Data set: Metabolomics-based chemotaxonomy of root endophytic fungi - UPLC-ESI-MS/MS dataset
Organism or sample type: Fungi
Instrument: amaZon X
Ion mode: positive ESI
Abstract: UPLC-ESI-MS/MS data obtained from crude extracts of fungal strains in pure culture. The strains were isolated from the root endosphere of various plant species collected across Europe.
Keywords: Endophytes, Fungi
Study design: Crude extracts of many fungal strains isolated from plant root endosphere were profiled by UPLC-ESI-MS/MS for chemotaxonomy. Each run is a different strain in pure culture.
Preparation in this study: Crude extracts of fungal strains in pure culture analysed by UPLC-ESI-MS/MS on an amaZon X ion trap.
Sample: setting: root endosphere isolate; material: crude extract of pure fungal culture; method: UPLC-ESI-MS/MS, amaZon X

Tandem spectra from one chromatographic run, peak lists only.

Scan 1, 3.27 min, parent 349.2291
m/z 346.8343 26, 334.0844 25, 333.1768 87, 332.0892 32, 331.0075 56, 330.0462 100, 327.8044 41, 317.9595 29, 312.9287 21, 310.0841 24, 303.0200 18, 302.1059 38, 295.0842 18, 291.1156 21, 289.2110 24, 286.0125 25, 275.9659 19, 275.7093 21, 269.9280 28, 262.0836 17, 255.1469 23, 247.2106 23, 236.1086 35, 234.1154 18, 231.1690 20, 179.0219 29, 173.0389 34, 154.0843 31.

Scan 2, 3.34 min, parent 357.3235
m/z 341.1112 37, 340.9682 77, 340.2546 71, 339.9592 37, 339.1478 65, 338.1281 56, 334.8983 31, 325.0777 48, 324.1800 59, 314.0121 58, 311.9929 100, 283.0500 27, 264.3035 37, 257.1774 34, 256.0121 38, 253.9868 52, 245.0989 71, 242.8979 32, 235.8902 62, 233.0177 36, 230.9329 27, 225.9176 45, 206.9659 71, 194.9905 28, 188.1465 31, 184.1547 59, 157.0420 77, 133.1078 81.

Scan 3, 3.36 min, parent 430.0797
m/z 422.7990 13, 422.2099 15, 416.7163 6, 416.4284 8, 415.3030 8, 414.2596 7, 413.2430 10, 413.0600 20, 412.2673 100, 411.2563 8, 411.0419 8, 400.4025 13, 395.2928 8, 395.0408 12, 388.7952 10, 385.9461 26, 371.9329 6, 370.9493 13, 368.1755 8, 366.1435 14, 356.1991 7, 350.9592 11, 346.9197 10, 338.1460 7, 318.0844 6, 313.0869 8, 295.0122 10, 260.0355 8.

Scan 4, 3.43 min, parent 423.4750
m/z 407.1292 100, 406.1678 24, 404.9535 23, 404.0881 77, 401.0869 21, 396.0219 23, 393.9498 47, 392.0606 43, 380.1333 22, 379.1454 24, 377.8409 23, 376.0211 21, 371.0560 29, 363.9559 34, 362.2293 90, 361.0108 26, 359.8807 31, 359.0673 56, 350.8721 30, 350.0615 36, 327.0231 28, 312.0693 23, 310.1865 30, 301.9623 22, 291.9047 28, 253.9922 31, 244.2094 34, 240.0844 21.

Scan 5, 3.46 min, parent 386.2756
m/z 379.1001 49, 374.7092 23, 371.2424 88, 370.9401 35, 370.1907 68, 369.8718 47, 369.1636 75, 368.1011 87, 367.2255 44, 361.8709 40, 353.2902 48, 351.0132 36, 350.2672 25, 350.1473 49, 345.2695 23, 341.0856 24, 340.0040 49, 327.2083 27, 324.0193 35, 278.1024 100, 265.1796 23, 257.9281 23, 238.0218 31, 215.1580 25, 205.1469 25, 199.1141 24, 194.0843 24, 184.9593 48.

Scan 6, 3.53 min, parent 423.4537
m/z 415.4941 35, 414.1470 29, 412.8684 32, 407.1007 44, 406.0187 100, 405.1626 35, 404.2172 45, 403.9221 47, 401.4593 36, 399.7711 26, 398.9594 48, 394.8672 33, 392.9769 47, 388.0166 27, 366.7190 33, 363.9905 26, 362.1186 34, 359.0670 52, 345.0765 69, 336.1823 25, 296.1111 56, 290.0236 31, 262.8947 26, 254.0222 33, 212.1469 26, 207.0274 27, 194.1565 25, 157.1658 56.

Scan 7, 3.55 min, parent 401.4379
m/z 393.4598 47, 386.4592 60, 385.1743 73, 383.1269 68, 382.2043 53, 381.9829 100, 381.2742 35, 379.3654 24, 373.3299 22, 371.1808 28, 370.0854 37, 365.2042 31, 360.1005 20, 357.1826 24, 332.3362 28, 329.0486 21, 313.1345 33, 301.0479 20, 295.0215 44, 290.0380 42, 288.0572 20, 259.0286 22, 256.1266 85, 251.0773 56, 239.1363 21, 221.0531 22, 189.1430 34, 132.8992 24.

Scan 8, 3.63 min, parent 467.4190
m/z 453.8243 41, 451.2234 66, 450.1410 38, 449.2425 39, 449.0572 78, 448.0791 82, 444.3729 40, 431.0808 50, 424.2872 38, 423.1453 64, 422.1815 32, 420.9937 42, 410.0531 57, 406.1237 52, 405.0899 100, 404.1235 55, 403.7108 40, 388.7723 36, 382.7719 49, 368.0794 57, 347.8659 33, 335.2080 42, 334.0818 65, 333.1200 35, 317.0346 50, 309.2231 40, 194.1206 35, 164.0843 41.

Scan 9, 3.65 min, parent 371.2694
m/z 365.3746 14, 362.0840 9, 356.1178 20, 354.9985 24, 354.1676 26, 353.1958 39, 352.8291 10, 352.0586 27, 343.0455 18, 340.8670 13, 335.2717 13, 328.2758 25, 327.0714 10, 326.0362 13, 323.3030 10, 311.9932 9, 307.1558 23, 302.9592 13, 283.2215 19, 258.2239 12, 255.9904 10, 237.0548 47, 236.0725 24, 221.1126 18, 178.0816 10, 177.0799 53, 147.0357 9, 133.1174 100.

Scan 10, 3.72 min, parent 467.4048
m/z 451.1159 100, 450.0623 57, 449.0481 95, 444.9913 33, 436.0809 27, 424.9303 32, 424.2726 34, 423.1837 44, 422.8887 31, 422.2254 26, 418.0559 24, 406.0865 32, 405.0863 90, 404.2019 45, 403.2711 41, 403.0088 48, 393.7569 24, 391.1570 24, 390.9175 31, 390.0763 36, 387.1470 44, 379.1866 70, 368.8971 34, 354.1128 37, 334.0711 31, 290.9841 29, 283.0386 47, 235.0538 35.

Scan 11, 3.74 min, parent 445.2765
m/z 436.1781 24, 429.0151 50, 428.1232 100, 427.1813 69, 426.1038 23, 425.9543 62, 415.1089 34, 414.1023 29, 402.2628 28, 401.1647 58, 359.1158 23, 357.1709 23, 339.1784 24, 311.0336 23, 295.2291 33, 273.0516 71, 270.1788 22, 266.1786 24, 265.7719 24, 239.1630 33, 219.9970 89, 215.0001 32, 207.1411 31, 195.1783 32, 189.1569 30, 177.0677 38, 145.0582 34, 133.0827 57.

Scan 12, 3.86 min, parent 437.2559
m/z 429.8030 46, 426.4212 35, 421.0618 91, 420.1333 75, 419.2390 100, 418.8224 41, 418.1713 48, 408.3379 22, 407.9881 37, 403.3002 48, 403.0223 25, 393.2611 28, 392.0594 32, 391.7935 23, 384.1467 45, 383.1469 36, 377.9299 32, 376.3518 37, 325.2064 27, 323.9926 23, 316.8356 26, 304.0764 39, 301.8068 23, 295.1720 27, 269.9282 35, 205.1608 25, 194.0773 35, 157.0870 26.

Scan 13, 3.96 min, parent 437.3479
m/z 421.1914 43, 420.9630 43, 419.9370 25, 419.0775 54, 418.0830 44, 409.8307 21, 400.0123 24, 393.0294 38, 392.1889 24, 379.9653 22, 378.0823 26, 372.9905 30, 365.9912 27, 359.9601 32, 350.9297 29, 344.1438 45, 321.3352 31, 318.0328 22, 306.0816 35, 305.0569 22, 303.0607 49, 293.0047 35, 281.0637 43, 266.9151 34, 253.1643 30, 231.0267 100, 227.0983 29, 181.1159 22.

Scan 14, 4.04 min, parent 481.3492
m/z 478.3343 24, 466.4615 35, 463.1503 84, 462.2014 99, 451.1343 34, 447.8661 30, 443.9233 31, 442.9906 29, 438.7718 25, 437.2707 29, 437.1280 79, 419.0386 33, 418.0709 25, 416.8983 24, 407.3660 47, 393.0222 26, 377.4602 44, 363.1198 52, 360.0541 25, 348.0649 30, 325.9908 30, 316.1378 26, 311.1218 25, 291.9410 26, 274.2328 34, 272.1486 100, 271.0851 31, 231.0205 37.

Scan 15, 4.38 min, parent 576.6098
m/z 561.1793 5, 560.1187 9, 559.1083 4, 558.2096 10, 557.1205 7, 550.5443 5, 539.1409 5, 496.8665 5, 495.9281 4, 476.9595 4, 462.2549 25, 461.2415 100, 443.1197 21, 442.0789 4, 440.2249 4, 439.3181 14, 413.0549 4, 394.9594 5, 327.1381 15, 326.2108 85, 307.1881 4, 280.0530 4, 251.1062 40, 223.1339 5, 212.0719 4, 211.1190 40, 183.1648 16, 178.2257 6.

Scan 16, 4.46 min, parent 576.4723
m/z 567.7435 10, 560.6340 14, 558.2920 10, 558.0463 37, 556.8754 12, 517.9355 12, 514.1317 10, 513.0026 11, 512.1343 10, 511.8571 9, 489.3201 10, 465.1057 11, 462.2801 23, 461.1945 98, 448.9906 11, 446.2140 10, 440.2890 15, 439.2605 12, 434.2356 10, 431.8760 14, 425.0515 9, 347.1259 12, 341.1369 10, 326.1732 100, 287.1410 9, 251.1048 99, 211.0882 19, 183.1280 21.

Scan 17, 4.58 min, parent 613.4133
m/z 602.7769 27, 597.1548 39, 596.1632 93, 595.2643 34, 595.0416 65, 594.3232 59, 594.0786 100, 585.0984 32, 580.0258 23, 568.8271 39, 568.1293 60, 554.0962 22, 553.0920 26, 551.0453 23, 550.0439 46, 549.2377 33, 548.7911 64, 527.1965 25, 512.1738 29, 490.2720 26, 484.0040 22, 482.1472 38, 481.1866 29, 451.1458 33, 401.0844 22, 382.2754 27, 362.9281 32, 351.2405 22.

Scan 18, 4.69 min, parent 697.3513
m/z 691.1485 2, 686.6497 2, 681.2577 8, 680.6440 1, 680.2536 25, 679.2885 100, 678.3243 1, 678.0974 5, 661.1371 2, 649.7151 1, 638.0410 1, 636.3139 2, 635.1730 3, 634.7542 2, 591.1621 2, 545.2711 2, 503.3769 2, 459.1712 1, 454.1920 1, 441.1834 3, 397.2404 2, 384.1604 2, 371.1706 1, 353.1569 3, 327.2037 1, 309.0537 2, 265.1096 2, 221.0993 2.

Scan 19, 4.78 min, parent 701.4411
m/z 699.3859 29, 691.5074 40, 684.5549 97, 683.9664 100, 683.3121 67, 682.9058 35, 682.0903 91, 681.8230 52, 668.6487 43, 664.9885 55, 656.7781 29, 655.9437 28, 653.9277 76, 651.2903 47, 642.1482 28, 640.0266 33, 639.8164 26, 637.9505 56, 637.0981 46, 621.6470 33, 614.5297 25, 552.9877 28, 514.9906 27, 474.8971 29, 455.1395 28, 429.1316 30, 398.1285 39, 345.1555 36.

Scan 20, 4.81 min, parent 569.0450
m/z 567.2046 49, 558.8368 30, 553.1844 56, 552.3572 45, 552.1342 36, 551.8357 41, 551.2311 45, 550.9546 66, 550.0612 100, 549.2576 69, 535.9954 31, 532.2361 26, 523.8964 24, 522.8494 27, 509.0605 46, 507.1783 25, 506.1899 25, 504.9751 28, 447.1423 35, 439.9521 27, 437.1165 23, 423.0269 32, 387.0844 29, 355.1158 36, 301.1248 26, 243.0980 33, 231.0482 95, 230.1328 50.

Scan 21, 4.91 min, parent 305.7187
m/z 288.8803 3, 288.0818 2, 287.1188 4, 276.9264 61, 275.9763 13, 274.9985 100, 274.0941 2, 270.0337 1, 259.0324 1, 245.0442 1, 242.9775 4, 242.0543 2, 240.9693 12, 239.0796 2, 233.0014 2, 188.0216 1.

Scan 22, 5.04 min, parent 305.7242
m/z 290.0553 4, 289.0705 7, 288.1794 13, 287.1626 47, 286.2000 9, 281.7397 3, 276.9850 23, 275.9617 14, 274.9307 100, 273.0533 3, 269.1008 14, 263.0384 4, 262.1033 6, 261.1364 4, 258.9891 4, 246.0826 6, 245.1248 6, 242.0267 5, 241.1971 5, 240.9484 6, 234.0217 4, 221.8783 3, 213.1160 4, 203.1666 6, 185.0531 4, 177.1404 3, 176.1045 4, 165.0779 3.

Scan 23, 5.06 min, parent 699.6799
m/z 683.0732 72, 682.1156 60, 681.8934 34, 681.3218 100, 680.7702 33, 680.1996 40, 679.8782 58, 678.5854 28, 670.0985 35, 667.6794 23, 667.1221 33, 663.1816 20, 656.8447 38, 651.7787 23, 645.2661 23, 637.9435 18, 637.0402 18, 636.7731 30, 635.0322 26, 625.0824 22, 623.9905 17, 615.9197 22, 612.2094 20, 594.8444 26, 582.1737 28, 518.8700 18, 483.1325 26, 385.0838 33.

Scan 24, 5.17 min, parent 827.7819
m/z 561.1647 4, 560.1745 26, 559.1857 100, 541.1883 1, 292.1661 5, 291.1428 31.

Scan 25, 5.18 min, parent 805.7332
m/z 803.3448 3, 788.2932 9, 787.3739 15, 771.3345 1, 759.1799 1, 743.2032 2, 741.3029 1, 709.9598 2, 699.0844 2, 694.2529 3, 693.2870 16, 670.6512 2, 660.8655 1, 650.1282 3, 649.2311 3, 628.1223 1, 582.8658 1, 539.3323 2, 538.2509 19, 537.2250 100, 527.2733 2, 520.2830 2, 519.1760 8, 381.1403 4, 287.0653 2, 270.1451 6, 269.1457 41, 251.0464 4.

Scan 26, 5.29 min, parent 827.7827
m/z 816.3660 1, 808.0763 1, 791.1534 2, 561.2473 4, 560.2035 27, 559.2086 100, 557.2679 1, 293.0944 1, 292.1218 4, 291.1316 30.

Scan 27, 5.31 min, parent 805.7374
m/z 803.2960 8, 788.2977 14, 788.0933 8, 787.3633 19, 787.1228 23, 785.9152 11, 785.3002 5, 770.0374 6, 767.0612 7, 764.2916 6, 757.0160 5, 750.7104 6, 743.0259 8, 741.2967 5, 737.2309 6, 730.2707 9, 721.2500 8, 701.6451 7, 693.2830 18, 655.1194 6, 650.1680 15, 641.8661 5, 625.1019 8, 538.2765 29, 537.2469 100, 381.1468 13, 270.0691 8, 269.1324 55.

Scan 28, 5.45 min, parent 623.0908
m/z 613.7528 45, 610.0847 30, 606.1550 100, 605.2277 33, 605.0255 50, 604.4254 31, 604.1243 94, 603.2545 75, 592.0941 28, 590.9946 35, 588.1850 30, 587.1205 32, 586.0852 48, 577.1400 30, 576.2020 32, 569.2687 42, 561.2476 37, 511.1532 27, 487.1743 30, 486.1244 34, 463.1729 31, 460.1840 45, 459.3733 62, 444.3737 34, 443.2888 35, 441.2996 85, 323.1024 45, 270.0851 63.

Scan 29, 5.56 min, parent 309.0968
m/z 293.0391 6, 292.1484 11, 291.1237 100, 290.3035 8, 290.1545 33, 289.0891 98, 287.9280 6, 281.1185 20, 274.1864 10, 273.1540 32, 272.1784 7, 271.1372 23, 262.9871 16, 260.1135 8, 259.1583 19, 255.1043 7, 249.0869 12, 247.0211 11, 237.0844 10, 233.1273 6, 224.0155 9, 223.0862 22, 218.9090 6, 216.9926 6, 195.0644 6, 177.1383 11, 175.0005 11, 122.0844 6.

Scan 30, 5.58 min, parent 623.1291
m/z 612.7896 14, 607.1521 24, 606.1208 15, 605.7926 16, 605.2947 23, 605.1218 51, 604.1249 42, 603.1990 27, 588.0142 16, 587.1072 15, 586.0872 27, 461.2376 18, 459.2611 34, 444.2159 18, 443.2417 100, 442.2570 36, 441.2799 84, 425.2740 80, 423.2816 36, 407.1448 18, 358.0825 15, 355.1604 22, 329.1411 17, 327.2104 17, 309.1552 14, 285.1194 16, 283.2055 17, 268.1799 14.

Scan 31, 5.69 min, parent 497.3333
m/z 481.2182 22, 480.2371 13, 479.7318 7, 479.1924 25, 478.1922 13, 470.2733 35, 469.2446 100, 465.2621 8, 452.1327 20, 446.0357 6, 441.2271 9, 439.1701 8, 435.3134 8, 427.1522 10, 426.1638 17, 398.1815 32, 380.1514 27, 378.1879 22, 353.1360 16, 351.2341 6, 350.1955 29, 325.1916 9, 299.1769 20, 271.1166 8, 254.1335 28, 251.1233 6, 226.1025 29, 223.1853 10.

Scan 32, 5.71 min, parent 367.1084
m/z 350.1825 28, 349.1707 100, 348.0944 40, 347.1403 65, 329.1661 26, 321.1026 38, 312.2424 12, 309.0833 22, 307.1409 19, 305.0189 24, 291.0797 24, 279.0666 17, 277.1135 16, 275.0850 20, 265.1138 14, 263.1293 18, 255.0383 21, 254.0976 12, 251.0657 12, 233.0383 33, 227.0635 14, 219.0933 20, 208.0505 16, 195.1011 17, 187.0737 28, 177.1147 12, 175.0910 45, 117.1306 31.

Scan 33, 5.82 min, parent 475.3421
m/z 459.2155 18, 458.2748 48, 457.2449 100, 456.1802 20, 455.2377 29, 440.2338 29, 439.2268 79, 422.2260 20, 421.2734 55, 403.2227 20, 387.1909 19, 369.1756 28, 352.1677 16, 351.1567 62, 341.1201 34, 333.1780 37, 329.2043 18, 323.1641 50, 311.1846 41, 305.2056 16, 299.1422 70, 293.1796 31, 287.1067 18, 285.1572 17, 283.1880 42, 281.1424 52, 265.1425 29, 263.1150 23.

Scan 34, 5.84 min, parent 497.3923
m/z 481.3473 26, 481.1744 100, 480.2148 55, 479.1533 66, 478.8824 15, 478.2444 52, 477.9658 24, 469.1523 23, 468.2351 15, 465.2616 24, 463.2110 17, 461.2842 12, 441.2934 14, 439.2209 25, 437.1847 22, 433.2010 17, 427.1490 38, 423.2689 27, 409.2071 12, 407.1765 15, 405.1571 16, 371.1136 12, 369.0995 13, 354.1125 16, 353.1708 30, 339.1374 14, 327.1707 14, 311.2650 28.

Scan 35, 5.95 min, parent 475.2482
m/z 459.2850 19, 458.2681 28, 457.2664 100, 456.2433 44, 455.2682 10, 440.1733 15, 439.2763 49, 421.2955 18, 403.2527 11, 387.1685 15, 369.1542 11, 351.1954 20, 342.1225 14, 341.2250 25, 333.1900 10, 327.1541 14, 324.1889 10, 323.1747 27, 317.2548 11, 306.1972 10, 305.2560 17, 301.1240 18, 299.1533 11, 297.1025 12, 283.1590 22, 281.2073 11, 266.0931 9, 265.1543 10.

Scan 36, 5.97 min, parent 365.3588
m/z 348.1385 17, 347.1711 100, 346.7474 2, 346.1269 11, 336.1857 2, 330.2561 2, 329.1620 26, 321.2594 2, 320.1724 3, 319.1367 4, 318.0826 3, 311.3219 2, 305.1174 2, 293.0505 2, 292.0011 3, 289.1186 5, 279.0540 2, 277.0847 2, 272.0598 3, 271.1872 6, 269.9994 2, 250.1077 2, 241.0731 2, 239.0199 2, 235.0984 2, 231.0603 2, 205.0353 2, 187.1133 6.

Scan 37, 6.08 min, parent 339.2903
m/z 323.2186 10, 322.2667 16, 322.0156 12, 321.2438 100, 320.1436 96, 319.2115 15, 304.3044 17, 303.0895 10, 302.2738 15, 298.2071 13, 297.1262 13, 294.0849 11, 283.8345 13, 283.1162 9, 281.2718 15, 280.1455 10, 279.0733 12, 275.3031 9, 262.1335 10, 233.1328 26, 210.0846 13, 209.0490 19, 197.8495 9, 187.1677 9, 169.0956 22, 159.1617 12, 149.1911 12, 133.0818 13.

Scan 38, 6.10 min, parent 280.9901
m/z 264.1065 9, 263.1362 100, 262.1222 8, 261.1722 44, 247.2383 6, 245.1398 26, 243.1246 11, 235.2530 6, 233.1177 5, 227.1531 12, 225.1589 6, 217.2007 5, 215.1267 4, 191.1232 4, 185.1003 6, 165.1154 4, 161.1679 5, 151.0983 8, 147.1671 4, 147.0276 6, 138.1298 5, 137.0969 6, 135.1400 6, 133.1582 6, 131.1684 4, 125.1071 4, 123.1439 4, 121.1393 7.

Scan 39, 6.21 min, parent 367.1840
m/z 351.1304 13, 350.1424 30, 349.2067 100, 348.3897 3, 348.1433 15, 347.1747 27, 337.0861 3, 336.1188 3, 332.1611 8, 331.1523 13, 329.0927 8, 322.1892 7, 321.9859 4, 320.1162 3, 307.0984 6, 304.0316 3, 295.1113 4, 291.2322 7, 277.2375 5, 263.0896 4, 253.1212 3, 249.1775 3, 238.0165 3, 228.0979 3, 209.1842 3, 177.0247 4, 165.0266 3, 157.1469 3.

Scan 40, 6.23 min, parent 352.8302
m/z 336.1425 21, 335.1988 100, 334.1512 29, 333.9095 6, 333.1612 92, 318.1792 8, 317.2070 61, 316.1760 6, 315.1865 13, 307.1454 6, 293.1267 15, 279.1628 16, 277.0522 7, 275.0812 8, 239.1318 8, 237.1449 8, 233.1465 5, 231.0978 7, 217.0849 22, 195.0217 10, 194.0770 25, 193.0681 5, 169.0249 7, 167.1462 10, 161.0889 9, 158.9768 6, 123.0954 5, 101.1350 36.

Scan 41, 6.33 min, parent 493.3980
m/z 477.1703 30, 476.1531 15, 475.1925 16, 474.2515 16, 467.1754 8, 466.1735 31, 465.2013 82, 448.1743 14, 430.2382 21, 429.2343 87, 423.1859 9, 422.0783 44, 413.3253 6, 412.2016 19, 404.1248 10, 395.1471 22, 394.1416 100, 381.1487 7, 374.1116 9, 364.1447 6, 351.2034 24, 349.1924 9, 347.0937 16, 346.1580 77, 318.1259 11, 295.0901 19, 247.0801 18, 214.1080 10.

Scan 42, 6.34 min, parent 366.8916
m/z 350.1661 2, 349.1987 8, 348.1540 22, 347.1586 100, 331.2373 1, 329.1655 5, 311.1224 2, 308.0875 1, 295.1444 2, 292.1719 1, 280.0587 1, 278.0516 3, 277.1070 23, 276.1290 1, 266.9792 1, 266.1313 1, 265.1241 7, 259.0790 7, 249.1024 2, 247.0858 4, 242.0758 4, 241.0945 13, 231.0837 3, 219.0539 2, 214.1073 1, 213.0886 1, 205.1141 2, 129.0822 1.

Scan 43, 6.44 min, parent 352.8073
m/z 336.1788 2, 335.1735 18, 334.2003 21, 333.1404 100, 318.1981 2, 317.1808 7, 315.0783 3, 311.1482 2, 298.1544 2, 296.9634 2, 293.0942 2, 291.3424 3, 287.0809 2, 277.1611 2, 273.8968 2, 263.1950 5, 256.9280 2, 253.1779 2, 237.0351 2, 231.0770 2, 225.1779 3, 223.1041 6, 221.2687 3, 180.0021 4, 169.0269 4, 167.0083 4, 151.1316 3, 129.1467 3.

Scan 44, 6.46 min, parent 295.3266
m/z 279.2041 9, 278.2158 7, 277.1901 100, 276.1686 16, 261.2210 2, 260.1305 2, 259.1060 15, 253.1224 2, 249.1082 2, 241.1065 7, 235.2101 7, 231.1601 4, 221.0973 2, 195.1426 2, 193.1341 4, 185.0440 3, 182.1829 2, 181.0931 3, 177.0881 3, 175.1818 4, 173.1688 3, 163.1198 7, 161.1658 3, 149.1674 8, 147.0957 4, 135.1239 7, 133.1252 3, 121.1345 6.

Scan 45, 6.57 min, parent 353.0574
m/z 345.7719 4, 343.0530 2, 336.2112 9, 335.7545 3, 335.2047 29, 334.1974 37, 333.1695 100, 323.1286 5, 317.2842 3, 317.0994 5, 315.1562 6, 308.1322 2, 294.1873 5, 293.2595 5, 291.1167 4, 247.1299 2, 238.9448 4, 231.1187 3, 225.0447 4, 223.1350 3, 221.0662 2, 213.0889 3, 208.1188 3, 194.1317 7, 185.1063 4, 169.0874 18, 167.0387 11, 139.0220 3.

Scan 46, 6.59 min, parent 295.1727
m/z 278.2242 4, 277.1969 100, 276.1892 12, 275.1604 44, 259.1782 12, 257.1353 7, 247.2683 3, 241.1404 9, 239.1437 3, 231.1621 4, 229.1389 4, 221.1309 3, 195.0519 3, 189.1133 3, 187.1512 3, 181.0789 4, 177.1312 10, 165.1528 4, 163.1288 6, 161.1554 3, 151.1517 4, 149.1422 6, 147.0753 3, 145.1877 5, 137.1750 3, 135.0912 6, 125.0457 4, 107.1375 4.

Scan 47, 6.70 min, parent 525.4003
m/z 509.2133 62, 508.2343 56, 507.1866 69, 506.2329 48, 498.2105 30, 497.1810 100, 495.2260 38, 494.2284 16, 493.2405 33, 490.1990 18, 489.2827 19, 482.1886 16, 481.2068 18, 480.2234 46, 463.2739 14, 427.1803 12, 426.1322 69, 424.2674 23, 420.9220 13, 407.1533 17, 375.0363 13, 364.1675 13, 363.2397 20, 362.1846 36, 353.0858 17, 351.2691 13, 350.2720 13, 327.1573 13.

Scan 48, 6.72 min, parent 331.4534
m/z 315.3383 1, 314.1645 16, 313.2043 100, 312.1725 8, 297.0802 2, 296.3312 1, 296.0959 4, 295.2282 14, 294.7578 1, 294.1647 7, 277.1512 7, 276.1273 1, 274.1147 1, 271.0807 1, 257.0138 1, 253.1156 1, 243.0569 2, 231.1630 2, 224.8664 1, 217.0014 1, 216.0665 2, 214.1156 1, 212.1383 2, 175.1195 4, 171.0733 1, 151.1112 1, 145.1443 1, 135.1096 1.

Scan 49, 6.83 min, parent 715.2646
m/z 713.3766 23, 698.3184 41, 697.3698 19, 697.1533 89, 696.2725 100, 695.2861 93, 683.0502 15, 680.2164 14, 679.3668 24, 678.2764 17, 669.2091 15, 667.2932 13, 629.2502 13, 603.2285 13, 597.2197 15, 556.2258 13, 544.1786 14, 459.1367 12, 412.1400 15, 389.1248 12, 387.1138 35, 386.1429 43, 385.1377 86, 384.1347 39, 383.0987 23, 377.3397 15, 369.1822 11, 366.9928 14.

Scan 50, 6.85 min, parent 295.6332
m/z 280.1264 7, 279.2096 100, 278.2169 17, 277.1706 96, 276.1593 33, 261.1721 30, 260.1628 5, 259.1739 9, 249.1221 8, 243.2239 15, 241.1366 12, 239.2299 6, 237.0927 8, 235.0807 6, 233.2283 5, 219.0796 6, 217.2028 6, 209.1142 5, 205.1686 5, 185.1006 10, 183.1142 28, 179.1521 8, 173.1953 8, 163.1020 9, 145.1668 9, 139.0955 5, 135.1071 9, 121.1319 8.

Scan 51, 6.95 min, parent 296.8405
m/z 280.1490 3, 279.2128 47, 278.2061 25, 277.1969 100, 261.1620 10, 260.2186 5, 259.2631 7, 249.0232 2, 243.1826 3, 241.1922 4, 239.2076 2, 237.0531 3, 235.2491 2, 231.1508 2, 221.1676 3, 195.0816 2, 185.1700 2, 183.1110 10, 181.0914 3, 165.1745 5, 163.1389 4, 159.0740 3, 153.0545 2, 151.1206 3, 149.1953 2, 143.0859 2, 135.0918 2, 121.1648 4.
